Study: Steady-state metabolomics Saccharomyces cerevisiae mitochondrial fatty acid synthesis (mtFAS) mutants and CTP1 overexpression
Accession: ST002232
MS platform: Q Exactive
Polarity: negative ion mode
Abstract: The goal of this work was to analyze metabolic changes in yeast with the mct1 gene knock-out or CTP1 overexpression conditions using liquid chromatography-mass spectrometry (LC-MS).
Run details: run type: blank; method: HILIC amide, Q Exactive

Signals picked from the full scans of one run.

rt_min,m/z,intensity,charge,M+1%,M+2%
3.06,83.025,1.3e6,-,-,-
3.09,478.192,1.3e6,1,26,-
3.21,83.025,2.0e6,-,-,-
3.24,83.025,2.5e6,-,-,-
3.24,109.041,2.1e6,-,-,-
3.24,159.068,1.1e6,-,-,-
3.24,134.036,7.8e5,-,-,-
3.24,105.046,6.5e5,-,-,-
3.26,114.937,1.1e6,-,-,-
3.26,198.079,8.2e5,-,-,-
3.27,128.036,7.3e5,-,-,-
3.45,83.025,2.6e6,-,-,-
3.45,275.011,2.8e6,-,-,-
3.45,277.009,1.2e6,-,-,-
3.49,83.025,3.1e6,-,-,-
3.49,107.045,2.3e6,-,-,-
3.50,111.000,1.1e6,-,-,-
3.53,131.037,2.0e6,-,-,-
3.53,147.068,9.8e5,-,-,-
3.53,145.052,2.5e6,1,9,-
3.53,121.052,2.3e6,-,-,-
3.54,96.057,6.8e5,-,-,-
3.59,83.025,2.9e6,1,4,-
3.59,145.052,2.7e6,-,-,-
3.59,130.041,2.4e6,1,10,-
3.59,107.037,2.3e6,-,-,-
3.59,109.041,2.0e6,-,-,-
3.59,131.037,1.8e6,-,-,-
3.59,120.057,1.8e6,1,8,-
3.59,132.057,1.8e6,1,10,12
3.59,157.052,1.6e6,-,-,-
3.59,118.041,1.5e6,-,-,-
3.59,171.068,1.4e6,-,-,-
3.59,159.068,1.2e6,-,-,-
3.59,110.036,1.2e6,-,-,-
3.59,133.052,1.1e6,-,-,-
3.59,186.079,1.1e6,-,-,-
3.59,163.063,1.0e6,-,-,-
3.59,172.063,9.4e5,-,-,-
3.59,91.030,9.2e5,-,-,-
3.59,213.090,8.3e5,-,-,-
3.59,148.052,7.1e5,-,-,-
3.59,122.036,7.1e5,-,-,-
3.59,144.057,6.9e5,-,-,-
3.59,191.058,6.6e5,-,-,-
3.59,116.026,6.2e5,-,-,-
3.59,136.052,5.9e5,-,-,-
3.73,83.025,2.1e6,-,-,-
3.77,83.025,2.4e6,-,-,-
3.81,170.044,7.1e5,-,-,-
3.81,316.948,3.3e6,-,-,-
3.81,180.973,2.1e6,1,4,-
3.82,155.992,8.2e5,-,-,-
3.82,88.004,5.8e5,-,-,-
3.82,520.910,7.1e5,-,-,-
3.83,384.935,1.6e6,1,10,-
3.86,238.932,7.0e5,-,-,-
3.87,102.957,1.1e6,-,-,-
3.87,452.923,1.1e6,-,-,-
3.88,129.976,1.5e6,-,-,-
3.90,184.916,6.1e5,-,-,-
3.96,83.025,2.8e6,-,-,-
4.01,111.000,1.1e6,-,-,-
4.03,118.927,6.1e5,-,-,-
4.04,83.025,3.1e6,-,-,-
4.04,194.974,2.7e6,-,-,-
4.04,196.972,1.2e6,-,-,-
4.05,121.052,2.7e6,-,-,-
4.08,117.929,2.5e6,1,10,-
4.10,83.025,3.4e6,-,-,-
4.10,114.934,1.1e6,-,-,-
4.11,741.057,7.6e5,-,-,-
4.12,110.036,1.1e6,-,-,-
4.14,111.000,1.2e6,-,-,-
4.16,277.009,1.1e6,-,-,-
4.16,130.041,3.3e6,-,-,-
4.16,120.057,2.6e6,-,-,-
4.16,118.041,2.5e6,-,-,-
4.16,109.041,1.7e6,1,6,-
4.16,85.004,6.4e5,-,-,-
4.19,133.002,1.9e6,1,5,-
4.20,275.011,2.5e6,-,-,-
4.24,139.007,6.1e5,-,-,-
4.27,110.036,1.2e6,-,-,-
4.30,131.041,7.3e5,-,-,-
4.33,109.041,1.7e6,-,-,-
4.37,112.986,2.5e6,-,-,-
4.39,106.045,7.0e5,-,-,-
4.41,108.991,1.2e6,-,-,-
4.47,132.021,6.5e5,-,-,-
4.48,116.935,8.8e5,-,-,-
4.48,158.976,1.5e6,-,-,-
4.49,118.005,6.1e5,-,-,-
4.50,141.021,7.7e5,-,-,-
4.50,106.045,7.5e5,-,-,-
4.50,82.030,6.3e5,-,-,-
4.54,82.030,7.0e5,-,-,-
4.57,116.921,7.9e5,-,-,-
4.60,100.934,3.1e6,-,-,-
4.60,258.981,6.9e5,-,-,-
4.62,210.079,1.2e6,-,-,-
4.62,148.052,1.1e6,-,-,-
4.62,182.047,2.3e6,1,8,-
4.62,159.031,2.2e6,1,8,-
4.62,223.074,2.0e6,-,-,-
4.62,173.047,1.6e6,-,-,-
4.62,238.085,1.2e6,-,-,-
4.62,175.063,1.1e6,-,-,-
4.62,158.036,1.0e6,-,-,-
4.62,200.058,9.0e5,-,-,-
4.62,214.074,7.9e5,-,-,-
4.62,202.074,7.7e5,-,-,-
4.62,185.047,7.6e5,-,-,-
4.62,212.058,7.3e5,-,-,-
4.62,183.043,7.1e5,-,-,-
4.62,197.058,6.1e5,-,-,-
4.62,176.047,6.0e5,-,-,-
4.63,111.000,2.2e6,-,-,-
4.63,109.041,1.4e6,-,-,-
4.66,112.986,2.1e6,-,-,-
4.67,150.068,6.3e5,-,-,-
4.68,136.002,9.5e5,-,-,-
4.69,182.989,1.9e6,-,-,-
4.70,160.052,6.0e5,-,-,-
4.70,111.000,2.3e6,-,-,-
4.70,230.986,1.9e6,-,-,-
4.71,108.007,9.5e5,-,-,-
4.73,146.056,6.4e5,-,-,-
4.77,147.032,9.8e5,-,-,-
4.78,150.031,7.3e5,-,-,-
4.78,144.021,6.1e5,-,-,-
4.79,213.090,2.7e6,-,-,-
4.79,134.036,2.7e6,-,-,-
4.79,186.079,2.7e6,-,-,-
4.79,158.047,1.9e6,1,11,-
4.79,144.057,1.4e6,1,12,-
4.79,173.083,1.3e6,-,-,-
4.79,252.100,1.3e6,-,-,-
4.79,105.046,1.1e6,-,-,-
4.79,169.052,1.0e6,-,-,-
4.79,183.068,9.7e5,-,-,-
4.79,136.052,8.5e5,-,-,-
4.79,119.025,8.1e5,-,-,-
4.79,199.074,8.0e5,-,-,-
4.79,149.047,7.5e5,-,-,-
4.79,108.040,7.4e5,-,-,-
4.79,134.060,6.8e5,-,-,-
4.79,187.074,6.1e5,-,-,-
4.79,160.063,6.1e5,-,-,-
4.79,158.073,5.9e5,-,-,-
4.79,188.058,5.8e5,-,-,-
4.79,82.041,5.8e5,-,-,-
4.79,244.985,1.7e6,-,-,-
4.79,143.037,1.4e6,-,-,-
4.79,211.074,1.3e6,-,-,-
4.79,237.089,1.2e6,-,-,-
4.79,181.052,5.9e5,-,-,-
4.81,88.001,1.0e6,-,-,-
4.81,133.052,2.7e6,-,-,-
4.81,93.010,2.0e6,-,-,-
4.81,122.036,1.7e6,-,-,-
4.81,191.058,1.7e6,-,-,-
4.81,91.030,1.6e6,-,-,-
4.81,110.036,1.5e6,-,-,-
4.81,108.991,1.3e6,-,-,-
4.81,236.979,1.3e6,-,-,-
4.81,141.021,1.2e6,-,-,-
4.81,187.063,8.3e5,-,-,-
4.81,102.010,7.8e5,-,-,-
4.81,147.068,2.7e6,1,9,6
4.81,146.036,1.6e6,1,13,-
4.81,184.063,1.5e6,1,12,-
4.81,146.047,6.0e5,-,-,-
4.82,135.971,1.2e6,-,-,-
4.83,185.047,6.3e5,-,-,-
4.84,248.973,3.1e6,-,-,-
4.84,180.989,2.5e6,-,-,-
4.84,111.000,2.4e6,-,-,-
4.84,118.993,1.5e6,-,-,-
4.84,194.989,1.3e6,-,-,-
4.84,170.047,8.7e5,-,-,-
4.85,94.005,1.3e6,-,-,-
4.85,202.977,9.2e5,-,-,-
4.85,161.047,8.5e5,-,-,-
4.85,135.032,5.9e5,-,-,-
4.85,159.031,1.8e6,-,-,-
4.85,132.021,9.6e5,-,-,-
4.85,99.020,8.2e5,-,-,-
4.85,104.026,6.5e5,-,-,-
4.85,151.052,6.3e5,-,-,-
4.85,82.030,6.3e5,-,-,-
4.85,148.063,5.8e5,-,-,-
4.86,174.079,9.8e5,-,-,-
4.86,162.983,8.2e5,-,-,-
4.86,119.976,6.2e5,-,-,-
4.87,281.248,8.4e5,-,-,-
4.87,283.264,2.0e6,1,24,-
4.87,255.233,1.8e6,-,-,-
4.87,163.052,7.8e5,-,-,-
4.88,108.021,7.0e5,-,-,-
4.88,111.000,2.4e6,-,-,-
4.90,95.917,1.6e6,-,-,-
4.90,120.021,1.4e6,-,-,-
4.90,118.005,8.0e5,-,-,-
4.90,171.068,3.3e6,1,10,-
4.90,144.992,3.0e6,-,-,-
4.90,159.068,2.8e6,-,-,-
4.90,116.026,2.4e6,-,-,-
4.90,96.960,2.0e6,-,-,-
4.90,114.937,2.0e6,-,-,-
4.90,198.079,1.9e6,-,-,-
4.90,225.089,1.9e6,-,-,-
4.90,155.037,1.8e6,-,-,-
4.90,89.015,1.5e6,-,-,-
4.90,196.063,1.4e6,1,13,-
4.90,117.021,1.3e6,-,-,-
4.90,212.094,1.1e6,-,-,-
4.90,146.073,1.1e6,-,-,-
4.90,185.083,1.1e6,-,-,-
4.90,161.084,1.0e6,-,-,-
4.90,239.105,1.0e6,-,-,-
4.90,116.935,9.3e5,-,-,-
4.90,227.105,9.3e5,-,-,-
4.90,106.045,8.9e5,-,-,-
4.90,124.052,8.5e5,-,-,-
4.90,156.057,7.9e5,-,-,-
4.90,107.038,7.5e5,-,-,-
4.90,188.094,7.5e5,-,-,-
4.90,142.041,6.8e5,-,-,-
4.90,251.105,6.0e5,-,-,-
4.91,163.063,1.5e6,-,-,-
4.91,200.094,1.3e6,-,-,-
4.91,266.116,7.6e5,-,-,-
4.91,264.100,7.4e5,-,-,-
4.92,116.935,7.8e5,-,-,-
4.92,92.996,2.8e6,-,-,-
4.92,162.999,2.8e6,-,-,-
4.92,311.169,2.0e6,1,23,-
4.92,325.184,1.5e6,1,22,-
4.92,297.243,1.2e6,1,26,-
4.92,297.153,1.0e6,1,16,-
4.92,146.988,9.2e5,-,-,-
4.92,339.200,8.4e5,-,-,-
4.92,269.212,7.5e5,-,-,-
4.92,206.989,7.0e5,-,-,-
4.92,208.984,6.7e5,-,-,-
4.92,178.994,6.4e5,-,-,-
4.93,654.997,8.7e5,1,38,46
4.93,158.988,1.6e6,-,-,-
4.93,299.259,6.5e5,-,-,-
4.94,150.999,2.8e6,1,5,-
4.94,422.977,2.6e6,1,18,40
4.94,192.989,8.4e5,-,-,-
4.94,179.046,7.9e5,-,-,-
4.94,190.958,2.9e6,1,9,34
4.94,293.176,6.5e5,1,19,-
4.94,204.993,6.3e5,-,-,-
4.95,109.041,1.7e6,-,-,-
4.95,120.991,1.4e6,-,-,-
4.95,249.023,1.0e6,1,13,-
4.95,115.004,6.3e5,-,-,-
4.95,84.991,1.2e6,-,-,-
4.95,122.025,9.4e5,-,-,-
4.96,194.974,1.9e6,-,-,-
4.96,275.011,1.7e6,1,12,44
4.98,196.025,1.3e6,-,-,-
4.98,231.944,6.6e5,-,-,-
4.99,473.200,1.2e6,1,19,-
4.99,201.906,8.5e5,-,-,-
4.99,196.972,8.9e5,-,-,-
5.01,129.976,3.2e6,-,-,-
5.01,138.020,8.4e5,-,-,-
5.01,758.047,7.2e5,1,46,21
5.01,333.938,5.9e5,-,-,-
5.06,229.969,6.2e5,-,-,-
5.07,212.979,8.0e5,-,-,-
5.08,478.192,1.3e6,-,-,-
5.09,588.898,7.4e5,-,-,-
5.09,121.030,7.4e5,-,-,-
5.10,384.935,1.9e6,1,9,-
5.10,306.919,5.9e5,-,-,-
5.10,196.972,7.0e5,-,-,-
5.12,180.973,2.6e6,-,-,-
5.12,83.025,9.6e5,-,-,-
5.13,452.923,1.5e6,-,-,-
5.13,384.178,1.0e6,-,-,-
5.15,520.910,1.0e6,-,-,-
5.15,107.045,6.5e5,-,-,-
5.15,131.037,6.4e5,-,-,-
5.20,83.025,1.0e6,-,-,-
5.20,155.992,8.3e5,-,-,-
5.21,119.035,6.6e5,-,-,-
5.22,194.974,1.2e6,-,-,-
5.22,275.011,7.6e5,-,-,-
5.22,130.041,5.9e5,-,-,-
5.22,481.242,1.0e6,-,-,-
5.22,238.932,6.6e5,-,-,-
5.26,194.974,9.9e5,-,-,-
5.26,170.044,8.9e5,-,-,-
5.26,275.011,5.9e5,-,-,-
5.31,102.957,1.1e6,-,-,-
5.31,145.052,7.2e5,-,-,-
5.33,219.992,6.3e5,-,-,-
5.35,508.241,1.5e6,-,-,-
5.39,114.937,3.2e6,-,-,-
5.39,116.935,1.5e6,-,-,-
5.39,155.037,3.3e6,-,-,-
5.39,120.021,2.8e6,-,-,-
5.39,143.037,2.8e6,-,-,-
5.39,196.063,2.7e6,1,15,-
5.39,156.057,2.6e6,-,-,-
5.39,159.031,2.4e6,-,-,-
5.39,95.025,2.3e6,-,-,-
5.39,96.057,2.1e6,-,-,-
5.39,173.047,2.1e6,-,-,-
5.39,119.025,2.1e6,-,-,-
5.39,161.047,2.1e6,-,-,-
5.39,82.041,2.0e6,-,-,-
5.39,117.021,2.0e6,-,-,-
5.39,82.030,1.9e6,-,-,-
5.39,147.032,1.9e6,-,-,-
5.39,142.041,1.7e6,-,-,-
5.39,189.078,1.7e6,-,-,-
5.39,178.099,1.7e6,-,-,-
5.39,108.021,1.6e6,-,-,-
5.39,81.046,1.5e6,-,-,-
5.39,151.052,1.5e6,-,-,-
5.39,137.941,1.4e6,-,-,-
5.39,150.031,1.4e6,-,-,-
5.39,170.047,1.3e6,-,-,-
5.39,111.020,1.3e6,-,-,-
5.39,135.032,1.3e6,-,-,-
5.39,188.058,1.3e6,-,-,-
5.39,158.036,1.3e6,-,-,-
5.39,141.021,1.2e6,-,-,-
5.39,115.031,1.2e6,-,-,-
5.39,102.010,1.2e6,-,-,-
5.39,174.067,1.1e6,-,-,-
5.39,104.026,1.1e6,-,-,-
5.39,119.037,1.0e6,-,-,-
5.39,125.036,1.0e6,-,-,-
5.39,164.047,1.0e6,-,-,-
5.39,99.020,1.0e6,-,-,-
5.39,79.030,9.7e5,-,-,-
5.39,123.020,9.6e5,-,-,-
5.39,146.047,9.3e5,-,-,-
5.39,241.084,8.9e5,-,-,-
5.39,185.047,8.9e5,-,-,-
5.39,176.047,8.6e5,-,-,-
5.39,212.058,8.0e5,-,-,-
5.39,144.021,7.7e5,-,-,-
5.39,94.005,7.4e5,-,-,-
5.39,197.058,7.0e5,-,-,-
5.39,124.016,6.9e5,-,-,-
5.39,97.005,6.8e5,-,-,-
5.39,151.063,6.1e5,-,-,-
5.39,135.020,5.9e5,-,-,-
5.40,252.100,3.4e6,1,11,16
5.40,161.084,3.2e6,-,-,-
5.40,146.073,3.2e6,-,-,-
5.40,183.068,3.2e6,1,14,18
5.40,200.094,3.1e6,1,13,-
5.40,169.052,3.1e6,-,-,-
5.40,105.046,3.1e6,-,-,-
5.40,158.047,3.0e6,-,-,-
5.40,175.063,2.9e6,-,-,-
5.40,187.063,2.7e6,-,-,-
5.40,174.079,2.7e6,-,-,-
5.40,202.074,2.7e6,-,-,-
5.40,182.047,2.6e6,-,-,-
5.40,185.083,2.6e6,-,-,-
5.40,211.074,2.6e6,1,12,-
5.40,212.094,2.5e6,-,-,-
5.40,162.068,2.5e6,-,-,-
5.40,223.074,2.5e6,-,-,-
5.40,135.068,2.5e6,-,-,-
5.40,188.094,2.3e6,-,-,-
5.40,149.047,2.3e6,-,-,-
5.40,239.105,2.2e6,-,-,-
5.40,160.052,2.2e6,-,-,-
5.40,162.079,2.0e6,-,-,-
5.40,216.089,1.9e6,-,-,-
5.40,266.116,1.9e6,-,-,-
5.40,238.085,1.9e6,-,-,-
5.40,177.078,1.8e6,-,-,-
5.40,227.105,1.7e6,-,-,-
5.40,224.094,1.7e6,-,-,-
5.40,164.083,1.7e6,-,-,-
5.40,134.073,1.7e6,-,-,-
5.40,199.074,1.7e6,-,-,-
5.40,114.020,1.7e6,-,-,-
5.40,251.105,1.7e6,-,-,-
5.40,264.100,1.6e6,-,-,-
5.40,181.052,1.6e6,-,-,-
5.40,201.078,1.6e6,-,-,-
5.40,214.074,1.6e6,-,-,-
5.40,203.094,1.6e6,-,-,-
5.40,187.074,1.5e6,-,-,-
5.40,201.090,1.5e6,-,-,-
5.40,228.089,1.4e6,-,-,-
